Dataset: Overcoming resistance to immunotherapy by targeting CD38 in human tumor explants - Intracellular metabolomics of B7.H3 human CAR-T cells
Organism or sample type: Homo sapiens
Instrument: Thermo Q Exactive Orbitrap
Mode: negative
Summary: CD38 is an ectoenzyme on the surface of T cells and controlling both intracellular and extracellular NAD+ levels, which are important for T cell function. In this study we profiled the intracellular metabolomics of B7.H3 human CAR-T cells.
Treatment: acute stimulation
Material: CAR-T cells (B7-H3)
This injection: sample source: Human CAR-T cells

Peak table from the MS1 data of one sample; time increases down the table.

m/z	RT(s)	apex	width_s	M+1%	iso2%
161.046	321	5.9e5	5	-	-
95.025	321	5.7e5	6	-	-
225.089	321	5.6e5	12	-	-
201.078	321	5.6e5	6	-	-
166.062	321	5.5e5	5	-	-
173.046	321	5.4e5	5	-	-
138.067	321	5.0e5	5	-	-
160.051	321	4.9e5	19	-	-
178.062	321	4.8e5	5	-	-
210.078	321	4.8e5	13	-	-
191.093	321	4.7e5	12	-	-
105.045	321	4.7e5	6	-	-
212.094	321	4.6e5	10	-	-
158.046	321	4.5e5	7	-	-
165.066	321	4.4e5	26	-	-
199.072	321	4.4e5	83	-	-
144.056	321	4.4e5	10	-	-
185.083	321	4.4e5	12	-	-
141.067	321	4.3e5	19	-	-
92.025	321	4.2e5	6	-	-
228.089	321	4.1e5	8	-	-
203.093	321	3.8e5	10	-	-
174.067	321	3.7e5	7	-	-
97.040	321	3.7e5	5	-	-
193.073	321	3.5e5	15	-	-
241.084	321	3.5e5	5	-	-
164.083	321	3.5e5	10	-	-
110.036	321	3.4e5	5	-	-
176.082	321	3.3e5	14	-	-
133.040	321	3.3e5	8	-	-
188.057	321	3.2e5	10	-	-
196.062	321	3.2e5	16	-	-
158.072	321	3.1e5	15	-	-
134.072	321	3.1e5	13	-	-
174.078	321	3.0e5	5	-	-
164.046	321	3.0e5	6	-	-
180.077	321	2.9e5	15	-	-
127.051	321	2.8e5	16	-	-
223.073	321	2.8e5	12	-	-
161.083	321	2.7e5	15	-	-
242.103	321	2.7e5	23	-	-
215.104	321	2.7e5	13	-	-
152.046	321	2.6e5	8	-	-
201.088	321	2.6e5	17	-	-
192.089	321	2.6e5	13	-	-
215.093	321	2.6e5	16	-	-
232.083	321	2.5e5	12	-	-
164.056	321	2.5e5	51	-	-
254.115	321	2.4e5	9	-	-
207.088	321	2.3e5	12	-	-
152.083	321	2.3e5	15	-	-
217.084	321	2.3e5	14	-	-
192.077	321	2.3e5	17	-	-
169.052	321	2.2e5	12	-	-
226.073	321	2.1e5	17	-	-
218.104	321	2.1e5	12	-	-
188.093	321	1.9e5	17	-	-
257.115	321	1.9e5	14	-	-
227.105	321	1.9e5	13	-	-
237.051	321	1.9e5	30	-	-
282.110	321	1.8e5	16	-	-
150.030	321	1.8e5	19	-	-
249.089	321	1.8e5	16	-	-
231.088	321	1.8e5	22	-	-
294.110	321	1.7e5	21	-	-
285.109	321	1.7e5	20	-	-
172.051	321	1.6e5	17	-	-
257.030	322	9.2e5	49	12	-
360.065	322	3.6e5	37	-	-
84.045	322	3.3e5	57	-	-
152.035	322	2.9e5	24	-	-
346.058	322	2.4e5	69	-	-
299.040	322	2.2e5	42	-	-
183.006	324	3.3e5	14	-	-
356.079	324	2.1e5	13	-	-
327.100	324	1.7e5	15	-	-
384.109	324	1.7e5	12	-	-
154.947	325	8.0e5	56	-	-
370.868	325	4.4e5	14	-	-
190.073	325	3.9e5	13	-	-
146.055	325	3.3e5	13	-	-
237.089	325	3.3e5	14	-	-
151.062	325	3.1e5	13	-	-
107.044	325	3.1e5	14	-	-
255.099	325	3.0e5	10	-	-
108.056	325	3.0e5	15	-	-
204.089	325	2.9e5	15	-	-
239.104	325	2.6e5	14	-	-
217.073	325	2.4e5	13	-	-
267.099	325	2.4e5	15	-	-
243.099	325	2.3e5	14	-	-
240.088	325	2.2e5	14	-	-
258.099	325	2.2e5	13	-	-
219.088	325	2.1e5	15	-	-
156.056	325	2.1e5	14	-	-
244.083	325	2.0e5	15	-	-
475.089	325	1.9e5	12	-	-
165.078	325	1.9e5	15	-	-
251.104	325	1.9e5	13	-	-
162.078	325	1.8e5	13	-	-
269.115	325	1.8e5	15	-	-
246.099	325	1.6e5	13	-	-
443.063	325	1.6e5	12	-	-
172.029	325	1.6e5	13	-	-
250.007	326	9.6e5	13	-	-
385.105	326	6.6e5	13	18	-
327.984	326	4.0e5	15	-	-
461.074	326	2.4e5	13	-	-
339.083	326	1.5e5	45	-	-
101.024	327	8.0e5	21	-	-
347.042	327	6.2e5	14	-	-
301.073	327	4.0e5	12	-	-
188.986	327	3.7e5	13	-	-
352.067	327	2.3e5	43	-	-
259.056	327	2.2e5	70	-	-
346.046	327	1.9e5	12	-	-
273.061	327	1.8e5	37	-	-
108.020	328	8.8e5	5	-	-
173.026	328	5.4e5	14	-	-
135.067	328	5.1e5	12	-	-
245.010	328	4.4e5	12	-	-
230.104	328	3.8e5	13	-	-
183.067	328	3.6e5	12	-	-
218.067	328	3.5e5	68	-	-
205.073	328	2.8e5	14	-	-
191.057	328	2.7e5	17	-	-
113.035	328	2.5e5	7	-	-
321.063	328	2.2e5	12	-	-
190.062	328	2.1e5	19	-	-
256.026	328	2.1e5	13	-	-
319.047	328	2.1e5	14	-	-
213.078	328	1.7e5	15	-	-
203.057	328	1.5e5	19	-	-
240.099	328	1.5e5	13	-	-
245.047	329	1.3e6	13	10	-
198.113	331	2.0e5	14	-	-
94.984	331	1.7e5	26	-	-
356.109	331	1.7e5	70	-	-
204.127	331	1.6e5	13	-	-
165.040	332	8.7e5	43	-	-
136.101	332	6.7e5	16	-	-
244.051	332	3.0e5	12	-	-
310.901	332	2.9e5	14	-	-
232.924	333	8.7e5	7	-	-
194.939	333	1.8e5	19	-	-
247.094	334	1.7e5	43	-	-
224.092	335	6.4e5	14	-	-
228.098	335	4.2e5	16	-	-
231.109	335	4.0e5	15	-	-
180.103	335	2.6e5	14	-	-
331.030	336	1.8e5	35	-	-
463.072	338	3.3e5	48	-	-
357.046	338	2.5e5	43	-	-
329.051	338	1.9e5	73	-	-
301.056	338	1.8e5	64	-	-
144.030	339	2.6e5	99	-	-
301.067	340	2.0e5	42	-	-
294.993	343	7.5e5	98	-	-
246.033	343	2.5e5	41	-	-
351.019	343	1.5e5	45	-	-
116.035	345	3.9e5	16	-	-
400.868	346	2.2e5	26	-	-
293.996	346	2.0e5	91	-	-
257.077	348	2.3e5	30	-	-
372.970	354	5.8e5	76	16	-
154.051	354	2.8e5	71	-	-
307.056	355	2.4e5	49	-	-
171.041	355	1.9e5	14	-	-
111.020	356	3.2e5	35	-	-
289.056	357	2.1e5	59	-	-
135.031	358	2.0e5	15	-	-
215.067	358	1.7e5	16	-	-
306.054	360	1.2e6	55	-	-
198.040	360	5.9e5	73	12	-
136.101	360	3.6e5	17	-	-
206.067	360	3.1e5	36	-	-
112.988	360	2.2e5	8	-	-
178.072	360	1.5e5	15	-	-
116.071	361	2.8e5	16	-	-
371.974	362	1.7e5	75	-	-
268.076	363	2.3e5	19	-	-
344.975	363	2.0e5	63	-	-
270.942	363	1.5e5	60	-	-
275.088	368	1.8e5	17	-	-
166.054	369	1.1e6	39	-	-
204.970	369	3.2e5	69	-	-
352.088	369	1.8e5	73	-	-
141.019	370	2.5e5	37	-	-
390.067	370	2.3e5	35	-	-
277.056	370	1.7e5	35	-	-
339.056	370	1.5e5	36	-	-
161.009	371	4.6e5	48	-	-
177.040	371	2.3e5	21	-	-
185.009	371	1.7e5	69	-	-
289.037	375	1.3e6	18	9	-
288.040	375	3.7e5	13	-	-
292.891	375	1.7e5	8	-	-
383.046	377	6.0e5	33	18	-
391.032	377	2.8e5	29	-	-
99.009	378	1.0e6	42	6	-
347.025	378	6.3e5	29	14	-
102.019	378	1.9e5	30	-	-
172.025	379	1.2e6	41	7	-
226.996	379	1.0e6	36	7	36
186.045	379	6.5e5	23	-	-
112.988	379	6.3e5	33	-	-
190.035	379	6.3e5	41	-	-
301.020	379	6.2e5	41	15	-
90.027	379	2.6e5	70	-	-
355.051	379	2.5e5	37	-	-
390.981	379	2.1e5	55	-	-
154.998	379	1.7e5	39	-	-
201.088	381	1.2e6	15	10	-
148.043	381	8.1e5	21	-	-
346.041	381	2.2e5	29	-	-
208.985	381	1.8e5	35	-	-
319.030	381	1.6e5	40	-	-
381.031	384	1.9e5	36	-	-
236.060	384	1.6e5	22	-	-
320.062	385	8.6e5	33	-	-
209.030	385	2.3e5	42	-	-
302.051	388	5.2e5	34	-	-
242.078	391	2.2e5	18	-	-
152.002	397	2.0e5	39	-	-
132.868	397	1.7e5	130	-	-
340.924	409	3.5e5	38	-	-
366.039	410	3.8e5	40	-	-
99.006	415	7.4e5	55	-	-
246.981	417	3.3e5	49	-	-
236.004	417	2.8e5	28	-	-
387.026	418	1.5e5	22	-	-
146.966	420	2.1e5	16	-	-
247.093	420	1.6e5	33	-	-
181.009	421	3.5e5	40	-	-
305.023	421	2.5e5	26	-	-
257.986	421	1.9e5	15	-	-
280.957	421	1.7e5	41	-	-
223.019	421	1.7e5	29	-	-
100.004	422	2.2e5	132	-	-
213.088	423	4.6e5	16	-	-
231.978	423	3.0e5	15	-	-
302.051	424	8.2e5	6	-	-
210.038	424	6.0e5	5	-	-
213.012	424	4.6e5	5	-	-
307.066	424	3.7e5	13	-	-
217.003	424	3.0e5	14	-	-
174.992	424	2.2e5	24	-	-
302.000	424	2.2e5	6	-	-
265.044	424	1.6e5	15	-	-
320.062	425	1.2e6	8	14	-
279.059	425	1.1e6	6	-	-
284.088	425	3.4e5	8	-	-
324.033	425	2.6e5	6	-	-
232.020	425	2.5e5	8	-	-
150.017	427	1.0e6	8	-	-
163.024	427	7.4e5	9	-	-
134.049	427	5.4e5	7	-	-
129.032	427	3.4e5	8	-	-
257.077	427	3.3e5	8	-	-
338.099	427	3.3e5	7	-	-
285.072	427	2.5e5	12	-	-
218.066	427	2.1e5	8	-	-
269.077	427	2.0e5	9	-	-
313.056	427	1.5e5	15	-	-
151.051	428	1.4e6	8	-	-
109.040	428	1.1e6	9	-	-
117.019	428	8.1e5	10	-	-
182.093	428	7.6e5	8	-	-
339.056	428	7.4e5	12	-	-
183.077	428	7.4e5	9	-	-
254.078	428	7.3e5	9	-	-
227.067	428	6.8e5	7	-	-
447.089	428	6.0e5	6	-	-
170.009	428	5.9e5	8	-	-
152.035	428	5.6e5	9	-	-
303.053	428	4.8e5	6	-	-
271.056	428	4.6e5	9	-	-
326.088	428	4.3e5	9	-	-
140.035	428	4.1e5	9	-	-
328.067	428	4.1e5	7	36	-
211.072	428	3.9e5	10	-	-
202.072	428	3.6e5	7	-	-
199.072	428	3.6e5	21	-	-
221.066	428	3.5e5	17	-	-
177.040	428	3.4e5	15	-	-
376.099	428	3.3e5	10	-	-
266.066	428	3.3e5	6	-	-
240.051	428	3.2e5	10	-	-
115.040	428	2.9e5	52	-	-
273.061	428	2.8e5	9	-	-
116.035	428	2.7e5	27	-	-
270.073	428	2.7e5	10	-	-
298.054	428	2.6e5	7	-	-
310.056	428	2.6e5	7	-	-
424.097	428	2.4e5	6	-	-
301.056	428	2.4e5	12	-	-
315.072	428	2.1e5	9	-	-
230.066	428	2.0e5	16	-	-
336.081	428	2.0e5	8	-	-
347.061	428	1.9e5	14	-	-
215.056	428	1.9e5	9	-	-
141.067	428	1.8e5	21	-	-
283.056	428	1.8e5	16	-	-
357.046	428	1.8e5	17	-	-
356.109	428	1.8e5	12	-	-
373.077	428	1.8e5	41	-	-
339.083	428	1.8e5	8	-	-
141.006	428	1.7e5	5	-	-
112.040	428	1.7e5	20	-	-
355.077	428	1.7e5	10	-	-
357.094	428	1.7e5	7	-	-
172.061	428	1.7e5	12	-	-
327.083	428	1.6e5	8	-	-
383.072	428	1.6e5	15	-	-
402.115	428	1.6e5	3	-	-
313.067	428	1.6e5	14	-	-
259.129	428	1.6e5	15	-	-
186.040	428	1.5e5	16	-	-
142.998	429	1.4e6	8	-	-
286.056	429	1.4e6	9	-	-
155.001	429	1.2e6	83	-	-
123.056	429	1.1e6	9	-	-
331.067	429	1.1e6	13	17	-
274.056	429	1.0e6	13	22	-
329.051	429	9.6e5	8	-	-
417.067	429	9.5e5	9	16	-
263.040	429	8.5e5	20	-	-
214.035	429	7.9e5	7	-	-
465.099	429	7.6e5	7	16	-
156.030	429	7.2e5	8	-	-
251.003	429	5.8e5	7	-	-
213.040	429	5.2e5	9	-	-
137.035	429	5.2e5	31	-	-
203.019	429	5.1e5	9	-	-
247.045	429	5.1e5	14	-	-
171.066	429	5.0e5	8	-	-
71.014	429	4.9e5	30	-	-
88.988	429	4.9e5	16	-	-
377.072	429	4.7e5	10	-	-
389.072	429	4.4e5	12	-	-
154.998	429	4.4e5	9	-	-
126.019	429	4.2e5	17	-	-
311.051	429	3.5e5	6	-	-
347.042	429	3.4e5	6	-	-
144.030	429	3.3e5	13	-	-
244.046	429	3.2e5	17	-	-
210.041	429	3.1e5	10	-	-
256.046	429	3.0e5	10	-	-
83.014	429	3.0e5	15	-	-
125.035	429	3.0e5	8	-	-
197.056	429	2.9e5	13	-	-
385.088	429	2.8e5	12	-	-
387.056	429	2.8e5	10	-	-
184.025	429	2.8e5	9	-	-
242.066	429	2.7e5	10	-	-
167.046	429	2.5e5	13	-	-
373.041	429	2.4e5	8	-	-
438.089	429	2.3e5	5	-	-
118.051	429	2.3e5	7	-	-
351.104	429	2.3e5	9	-	-
250.007	429	2.2e5	6	-	-
216.051	429	2.2e5	14	-	-
384.104	429	2.1e5	8	-	-
254.030	429	2.0e5	22	-	-
212.067	429	2.0e5	7	-	-
463.084	429	1.8e5	7	-	-
195.041	429	1.8e5	16	-	-
547.151	429	1.8e5	5	-	-
154.051	429	1.8e5	14	-	-
333.082	429	1.8e5	15	-	-
226.035	429	1.8e5	65	-	-
220.082	429	1.8e5	9	-	-
313.104	429	1.7e5	16	-	-
445.061	429	1.6e5	8	-	-
193.035	429	1.6e5	12	-	-
163.061	429	1.6e5	6	-	-
204.051	429	1.5e5	19	-	-
405.067	429	1.5e5	13	-	-
179.046	429	1.5e5	44	-	-
383.046	430	1.4e6	10	16	7
317.051	430	1.2e6	10	11	16
139.999	430	1.2e6	8	-	-
155.046	430	1.2e6	8	-	-
199.024	430	9.7e5	9	-	-
127.003	430	8.7e5	13	-	-
198.040	430	8.5e5	9	-	-
285.025	430	7.4e5	9	18	-
124.991	430	5.8e5	7	-	-
211.024	430	4.6e5	12	-	-
270.101	430	4.5e5	69	-	-
143.035	430	4.2e5	14	-	-
231.031	430	4.2e5	6	-	-
212.056	430	4.1e5	12	-	-
110.024	430	3.8e5	15	-	-
98.024	430	3.1e5	75	-	-
125.024	430	2.9e5	75	-	-
114.019	430	2.8e5	21	-	-
235.045	430	2.8e5	8	-	-
207.051	430	2.7e5	17	-	-
161.045	430	2.2e5	15	-	-
